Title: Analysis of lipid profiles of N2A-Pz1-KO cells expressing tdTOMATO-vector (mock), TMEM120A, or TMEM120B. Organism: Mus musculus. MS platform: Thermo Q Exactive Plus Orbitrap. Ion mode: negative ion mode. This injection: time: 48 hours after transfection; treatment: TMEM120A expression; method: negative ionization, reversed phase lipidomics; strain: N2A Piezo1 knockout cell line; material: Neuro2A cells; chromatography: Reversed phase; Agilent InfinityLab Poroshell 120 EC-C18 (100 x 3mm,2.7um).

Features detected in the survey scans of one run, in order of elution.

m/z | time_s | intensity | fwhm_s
463.4519 | 868 | 7.3e4 | 16
657.5687 | 868 | 6.6e4 | 11
383.3166 | 868 | 5.4e4 | 15
775.5978 | 868 | 5.2e4 | 7
790.5979 | 868 | 4.9e4 | 4
488.3824 | 868 | 4.8e4 | 8
477.3924 | 869 | 1.4e5 | 9
924.6725 | 869 | 1.0e5 | 17
288.9977 | 869 | 9.7e4 | 180
746.5721 | 869 | 7.7e4 | 6
663.5332 | 869 | 6.6e4 | 6
897.7095 | 869 | 5.9e4 | 6
942.7294 | 869 | 5.0e4 | 8
270.2519 | 869 | 4.9e4 | 10
1012.7695 | 869 | 4.5e4 | 6
743.5967 | 869 | 4.5e4 | 2
834.6194 | 869 | 4.2e4 | 3
765.5294 | 869 | 3.9e4 | 8
1032.7595 | 869 | 1.1e5 | 11
670.5310 | 869 | 1.0e5 | 11
665.5362 | 869 | 1.0e5 | 11
873.5764 | 869 | 6.1e4 | 10
788.9772 | 869 | 5.9e4 | 10
509.4572 | 869 | 3.9e4 | 6
850.6144 | 870 | 1.6e5 | 13
884.6781 | 870 | 1.1e5 | 13
983.6801 | 870 | 7.8e4 | 15
636.5937 | 870 | 7.2e4 | 7
605.4721 | 870 | 6.6e4 | 8
690.5540 | 870 | 5.3e4 | 13
744.5910 | 870 | 2.4e5 | 11
603.4758 | 870 | 2.3e5 | 10
477.4675 | 870 | 2.2e5 | 11
954.7015 | 870 | 1.2e5 | 16
903.6815 | 870 | 1.0e5 | 12
838.5985 | 870 | 7.9e4 | 13
583.5669 | 870 | 7.2e4 | 11
941.7256 | 870 | 6.9e4 | 9
318.9045 | 870 | 6.4e4 | 29
768.5933 | 870 | 5.6e4 | 10
719.7295 | 870 | 5.4e4 | 7
861.5534 | 870 | 4.1e4 | 6
774.5951 | 871 | 1.8e5 | 12
689.5376 | 871 | 1.6e5 | 12
672.5302 | 871 | 1.4e5 | 9
1034.7667 | 871 | 1.0e5 | 12
903.6474 | 871 | 8.7e4 | 11
821.6492 | 871 | 7.9e4 | 15
926.6123 | 871 | 5.4e4 | 9
423.4117 | 871 | 5.3e4 | 8
822.6031 | 871 | 2.9e5 | 11
682.5853 | 871 | 1.8e5 | 7
982.6766 | 871 | 1.4e5 | 11
747.7241 | 871 | 1.3e5 | 11
674.5032 | 871 | 1.2e5 | 9
699.5793 | 871 | 8.4e4 | 34
856.6922 | 871 | 7.9e4 | 14
873.0750 | 871 | 7.9e4 | 14
880.6094 | 871 | 7.6e4 | 23
785.6094 | 871 | 6.5e4 | 12
775.6139 | 871 | 5.9e4 | 7
1130.5969 | 871 | 5.9e4 | 11
852.6134 | 871 | 5.2e4 | 9
836.5483 | 871 | 4.7e4 | 5
201.0255 | 871 | 4.2e4 | 4
848.6978 | 871 | 3.9e4 | 6
317.2503 | 872 | 1.0e5 | 39
876.6296 | 872 | 8.9e4 | 13
1011.7667 | 872 | 5.4e4 | 9
715.6054 | 872 | 5.4e4 | 10
366.2706 | 872 | 5.2e4 | 16
315.2288 | 872 | 4.5e4 | 4
664.5884 | 872 | 4.3e4 | 5
629.5277 | 872 | 2.2e5 | 10
654.5588 | 872 | 1.6e5 | 10
690.5411 | 872 | 8.1e4 | 10
740.6206 | 872 | 7.8e4 | 11
908.6773 | 872 | 7.7e4 | 14
860.6977 | 873 | 2.7e5 | 13
680.5765 | 873 | 2.4e5 | 9
700.5181 | 873 | 1.2e5 | 10
604.4792 | 873 | 9.8e4 | 11
950.6910 | 873 | 9.6e4 | 16
962.6898 | 873 | 8.2e4 | 10
885.7094 | 873 | 7.2e4 | 16
1035.7699 | 873 | 6.6e4 | 12
217.0030 | 873 | 6.6e4 | 40
857.6964 | 873 | 5.3e4 | 5
1037.7810 | 873 | 5.1e4 | 7
443.0664 | 873 | 5.0e4 | 10
767.6414 | 873 | 4.9e4 | 11
1132.5679 | 873 | 4.1e4 | 7
707.5956 | 873 | 2.8e5 | 11
680.6121 | 873 | 1.7e5 | 10
745.5949 | 873 | 1.2e5 | 14
696.5482 | 873 | 1.0e5 | 11
631.4879 | 873 | 1.0e5 | 11
967.7410 | 873 | 8.7e4 | 12
447.4207 | 873 | 7.0e4 | 8
700.5826 | 873 | 5.9e4 | 4
875.5885 | 873 | 5.6e4 | 6
389.2896 | 873 | 5.0e4 | 6
325.3111 | 873 | 4.9e4 | 6
727.5528 | 874 | 2.2e5 | 11
715.5529 | 874 | 2.2e5 | 11
630.4953 | 874 | 2.1e5 | 11
874.0824 | 874 | 2.1e5 | 8
896.6778 | 874 | 9.7e4 | 10
832.6094 | 874 | 9.0e4 | 10
854.5934 | 874 | 7.4e4 | 12
239.0957 | 874 | 6.0e4 | 33
285.9997 | 874 | 6.0e4 | 22
690.6052 | 874 | 5.2e4 | 14
979.7095 | 874 | 5.1e4 | 8
909.6440 | 874 | 5.0e4 | 5
869.6139 | 874 | 4.9e4 | 3
583.4732 | 874 | 4.8e4 | 4
682.5727 | 874 | 3.9e4 | 3
782.6096 | 874 | 2.6e5 | 12
962.7851 | 874 | 2.6e5 | 10
698.5477 | 874 | 1.7e5 | 10
345.2816 | 874 | 1.2e5 | 24
766.6382 | 874 | 8.8e4 | 12
793.5604 | 874 | 6.9e4 | 16
811.6213 | 874 | 6.8e4 | 20
821.5685 | 874 | 6.5e4 | 12
941.6986 | 874 | 4.2e4 | 9
667.6085 | 875 | 1.2e5 | 11
737.5945 | 875 | 9.2e4 | 20
963.6933 | 875 | 5.5e4 | 10
298.1562 | 875 | 4.5e4 | 8
656.5106 | 875 | 2.5e5 | 13
849.6246 | 875 | 1.5e5 | 12
847.6657 | 875 | 1.4e5 | 19
787.6110 | 875 | 1.0e5 | 9
460.3300 | 875 | 6.9e4 | 34
675.4977 | 875 | 6.3e4 | 5
993.7569 | 875 | 6.0e4 | 5
897.6811 | 875 | 5.0e4 | 8
701.5950 | 875 | 4.9e4 | 9
468.2473 | 875 | 4.0e4 | 4
874.5849 | 876 | 2.0e5 | 12
227.0540 | 876 | 1.6e5 | 37
741.5683 | 876 | 1.3e5 | 12
431.3369 | 876 | 8.0e4 | 52
683.5862 | 876 | 5.1e4 | 9
807.5891 | 876 | 4.8e4 | 7
989.8039 | 876 | 4.6e4 | 7
666.6039 | 876 | 2.6e5 | 14
943.6858 | 876 | 1.1e5 | 13
875.0857 | 876 | 1.0e5 | 13
861.7007 | 876 | 8.5e4 | 13
810.6180 | 876 | 7.8e4 | 9
915.6912 | 876 | 6.7e4 | 11
685.5431 | 876 | 6.4e4 | 9
641.5839 | 876 | 6.2e4 | 18
726.5337 | 876 | 5.3e4 | 7
724.6469 | 876 | 4.2e4 | 6
848.6210 | 877 | 2.5e5 | 11
682.5280 | 877 | 1.6e5 | 16
724.5630 | 877 | 8.5e4 | 11
657.5149 | 877 | 8.4e4 | 10
864.6559 | 877 | 6.7e4 | 11
409.4050 | 877 | 2.6e5 | 12
916.6655 | 877 | 1.3e5 | 11
863.6876 | 877 | 1.1e5 | 11
465.3072 | 877 | 1.1e5 | 137
932.7210 | 877 | 9.6e4 | 11
923.6961 | 877 | 7.1e4 | 12
657.5037 | 877 | 6.1e4 | 10
887.0902 | 877 | 5.9e4 | 12
846.6624 | 878 | 2.9e5 | 19
888.6728 | 878 | 1.6e5 | 18
837.6381 | 878 | 1.1e5 | 14
765.5699 | 878 | 8.8e4 | 11
1046.5734 | 878 | 8.5e4 | 10
930.5848 | 878 | 7.9e4 | 9
978.7058 | 878 | 7.4e4 | 15
477.0274 | 878 | 6.1e4 | 12
955.7138 | 879 | 2.5e5 | 13
942.6824 | 879 | 1.9e5 | 13
876.7177 | 879 | 1.7e5 | 10
706.5277 | 879 | 1.0e5 | 10
695.5962 | 879 | 9.6e4 | 10
435.4207 | 879 | 7.9e4 | 12
988.8003 | 879 | 6.4e4 | 10
837.6719 | 879 | 5.5e4 | 10
722.5632 | 879 | 5.1e4 | 9
270.2520 | 879 | 5.1e4 | 9
927.6102 | 879 | 2.6e5 | 11
567.5556 | 879 | 1.9e5 | 10
849.6652 | 879 | 1.9e5 | 12
1044.6019 | 879 | 1.6e5 | 12
717.7137 | 879 | 1.5e5 | 12
914.6878 | 879 | 1.1e5 | 15
410.4083 | 879 | 8.4e4 | 15
681.6158 | 879 | 7.9e4 | 9
1089.6211 | 879 | 6.1e4 | 7
668.5750 | 879 | 6.1e4 | 8
943.7418 | 879 | 5.8e4 | 7
851.6625 | 879 | 5.5e4 | 14
933.7255 | 879 | 5.3e4 | 5
639.6045 | 879 | 4.9e4 | 10
729.5680 | 880 | 2.6e5 | 12
655.5074 | 880 | 2.0e5 | 11
840.6140 | 880 | 1.7e5 | 10
936.7286 | 880 | 1.6e5 | 13
1127.5983 | 880 | 1.1e5 | 10
747.5597 | 880 | 8.7e4 | 10
1003.5603 | 880 | 7.4e4 | 9
1127.5663 | 880 | 7.0e4 | 9
763.6117 | 880 | 6.1e4 | 10
723.5598 | 880 | 1.8e5 | 11
935.7242 | 880 | 1.6e5 | 15
922.6931 | 880 | 1.4e5 | 13
508.5178 | 880 | 1.2e5 | 18
682.5619 | 880 | 6.4e4 | 7
964.7911 | 880 | 6.4e4 | 9
911.6962 | 880 | 4.7e4 | 6
657.5937 | 881 | 1.9e5 | 10
956.7174 | 881 | 1.7e5 | 11
718.7171 | 881 | 1.1e5 | 10
654.5781 | 881 | 9.0e4 | 10
761.6189 | 881 | 8.2e4 | 9
799.6617 | 881 | 7.1e4 | 3
825.6223 | 881 | 7.1e4 | 15
707.5313 | 881 | 6.3e4 | 7
766.5727 | 881 | 6.1e4 | 5
297.2798 | 881 | 5.4e4 | 7
1030.5787 | 881 | 2.7e5 | 11
1128.6019 | 881 | 8.2e4 | 9
565.5202 | 881 | 7.2e4 | 16
669.5785 | 881 | 7.2e4 | 11
909.6443 | 881 | 5.0e4 | 5
1013.7817 | 881 | 4.5e4 | 4
667.5517 | 882 | 1.9e5 | 15
596.5622 | 882 | 1.4e5 | 9
863.6529 | 882 | 1.2e5 | 13
928.6107 | 882 | 1.2e5 | 10
581.5625 | 882 | 1.2e5 | 9
685.4647 | 882 | 9.7e4 | 12
626.5731 | 882 | 8.0e4 | 10
788.9776 | 882 | 5.2e4 | 5
211.1340 | 882 | 4.5e4 | 7
507.5144 | 882 | 2.9e5 | 22
571.5339 | 882 | 1.4e5 | 9
910.6930 | 882 | 7.3e4 | 13
742.6571 | 882 | 5.3e4 | 4
569.5263 | 882 | 4.6e4 | 8
656.6025 | 883 | 1.5e5 | 16
611.5259 | 883 | 1.1e5 | 10
641.5365 | 883 | 8.0e4 | 17
659.5760 | 883 | 8.5e4 | 8
668.5553 | 883 | 8.3e4 | 13
962.7472 | 883 | 6.8e4 | 9
900.7282 | 883 | 6.7e4 | 10
289.0341 | 883 | 6.2e4 | 16
880.6842 | 884 | 1.1e5 | 13
850.6688 | 884 | 9.1e4 | 15
958.6766 | 884 | 6.2e4 | 3
1039.7971 | 884 | 5.2e4 | 6
655.5989 | 884 | 3.1e5 | 17
878.6781 | 884 | 1.3e5 | 11
698.9742 | 884 | 1.1e5 | 17
780.5835 | 884 | 8.6e4 | 9
620.5994 | 884 | 6.9e4 | 8
777.6277 | 884 | 5.8e4 | 11
886.6185 | 884 | 4.3e4 | 5
785.6283 | 885 | 2.8e5 | 13
984.6924 | 885 | 2.1e5 | 13
599.5558 | 885 | 1.8e5 | 9
802.6260 | 885 | 1.2e5 | 12
971.7666 | 885 | 1.0e5 | 19
565.4391 | 885 | 6.9e4 | 7
695.5415 | 885 | 5.4e4 | 7
1021.7875 | 885 | 1.2e5 | 12
899.7252 | 885 | 9.2e4 | 13
749.5909 | 885 | 8.4e4 | 6
621.4740 | 885 | 7.9e4 | 13
772.6250 | 885 | 7.9e4 | 15
465.0088 | 885 | 7.9e4 | 195
691.5536 | 885 | 6.8e4 | 11
882.6236 | 885 | 6.2e4 | 6
658.5506 | 885 | 5.0e4 | 6
835.6199 | 885 | 3.9e4 | 3
769.6571 | 886 | 2.5e5 | 11
742.6351 | 886 | 2.3e5 | 10
824.6196 | 886 | 1.1e5 | 18
664.6245 | 886 | 8.4e4 | 9
315.2288 | 886 | 4.6e4 | 12
631.5523 | 886 | 4.6e4 | 8
620.5905 | 886 | 4.4e4 | 3
990.8157 | 886 | 1.9e5 | 11
905.6632 | 886 | 1.7e5 | 16
878.6444 | 886 | 1.5e5 | 12
756.6104 | 886 | 1.5e5 | 16
646.6153 | 886 | 1.3e5 | 11
985.6959 | 886 | 1.2e5 | 12
789.7725 | 886 | 1.1e5 | 11
866.6303 | 886 | 7.5e4 | 10
765.6275 | 886 | 7.3e4 | 19
431.0478 | 886 | 6.4e4 | 38
657.5594 | 887 | 2.7e5 | 11
699.5601 | 887 | 2.4e5 | 9
888.0979 | 887 | 1.4e5 | 11
707.5748 | 887 | 1.4e5 | 4
964.7054 | 887 | 1.4e5 | 15
712.5822 | 887 | 1.3e5 | 11
905.6974 | 887 | 1.3e5 | 12
233.1547 | 887 | 1.2e5 | 254
820.6091 | 887 | 1.2e5 | 8
1010.7072 | 887 | 1.0e5 | 11
778.5671 | 887 | 9.6e4 | 12
718.5854 | 887 | 8.7e4 | 13
931.7122 | 887 | 7.6e4 | 10
781.5863 | 887 | 6.6e4 | 6
524.4682 | 887 | 5.9e4 | 4
353.3423 | 887 | 5.9e4 | 15
473.2825 | 887 | 4.1e4 | 7
657.5473 | 887 | 1.3e5 | 11
646.6043 | 887 | 8.7e4 | 9
685.9664 | 887 | 7.7e4 | 19
767.5858 | 887 | 5.7e4 | 10
631.5076 | 888 | 2.5e5 | 10
684.5884 | 888 | 1.7e5 | 11
952.7063 | 888 | 1.7e5 | 13
698.4724 | 888 | 1.3e5 | 17
659.5298 | 888 | 8.6e4 | 8
691.5664 | 888 | 8.2e4 | 13
887.7248 | 888 | 7.6e4 | 14
727.6100 | 888 | 6.9e4 | 32
701.5381 | 888 | 5.3e4 | 4
735.6072 | 888 | 4.6e4 | 5
806.6004 | 888 | 1.8e5 | 10
889.1014 | 888 | 8.6e4 | 13
990.7206 | 888 | 8.2e4 | 15
698.5639 | 888 | 6.2e4 | 10
313.0784 | 888 | 6.2e4 | 8
411.3478 | 888 | 5.8e4 | 13
778.6146 | 888 | 5.1e4 | 6
225.1496 | 888 | 4.0e4 | 6
711.5790 | 889 | 2.6e5 | 24
725.5751 | 889 | 2.3e5 | 11
693.5692 | 889 | 1.4e5 | 12
257.2399 | 889 | 9.4e4 | 25
711.9816 | 889 | 8.0e4 | 17
681.5256 | 889 | 7.4e4 | 8
770.6602 | 889 | 6.8e4 | 9
1022.7901 | 889 | 6.3e4 | 10
443.0664 | 889 | 5.4e4 | 89
412.2856 | 889 | 5.2e4 | 9
211.1340 | 889 | 4.7e4 | 5
755.6068 | 889 | 2.7e5 | 15
250.9761 | 889 | 1.8e5 | 131
717.5681 | 889 | 1.8e5 | 10
700.5635 | 889 | 1.2e5 | 9
659.5187 | 889 | 1.1e5 | 12
708.5438 | 889 | 8.0e4 | 9
589.4968 | 889 | 5.5e4 | 7
289.0340 | 889 | 4.6e4 | 5
467.3030 | 889 | 4.5e4 | 7
764.5474 | 889 | 4.4e4 | 9
633.5039 | 890 | 1.1e5 | 9
486.8976 | 890 | 8.6e4 | 302
931.6785 | 890 | 8.4e4 | 13
613.5416 | 890 | 7.4e4 | 6
451.4430 | 890 | 6.7e4 | 8
505.4986 | 890 | 6.1e4 | 12
702.5340 | 890 | 5.8e4 | 6
932.6383 | 890 | 5.6e4 | 5
712.6199 | 890 | 4.2e4 | 3
658.5264 | 890 | 2.5e5 | 11
632.5109 | 890 | 1.1e5 | 12
732.6517 | 890 | 9.1e4 | 9
989.6451 | 890 | 7.5e4 | 8
520.5178 | 890 | 7.4e4 | 11
263.9497 | 890 | 6.7e4 | 114
783.5956 | 890 | 6.5e4 | 11
972.7760 | 890 | 6.3e4 | 8
427.0537 | 890 | 6.0e4 | 44
318.9045 | 890 | 4.9e4 | 5
594.9632 | 890 | 4.3e4 | 7
743.5838 | 891 | 2.1e5 | 10
639.6297 | 891 | 1.5e5 | 12
660.5223 | 891 | 1.1e5 | 10
1047.5854 | 891 | 6.7e4 | 9
874.6938 | 891 | 6.6e4 | 15
1133.6463 | 891 | 6.4e4 | 8
871.6300 | 891 | 5.0e4 | 8
852.6428 | 891 | 1.1e5 | 10
890.6888 | 891 | 6.9e4 | 8
848.6782 | 891 | 5.8e4 | 18
779.6026 | 891 | 4.5e4 | 7
657.5231 | 892 | 3.1e5 | 10
1074.6066 | 892 | 2.8e5 | 10
684.5435 | 892 | 2.5e5 | 12
958.6179 | 892 | 2.2e5 | 10
697.6113 | 892 | 1.7e5 | 10
519.5144 | 892 | 1.7e5 | 12
522.5334 | 892 | 1.5e5 | 12
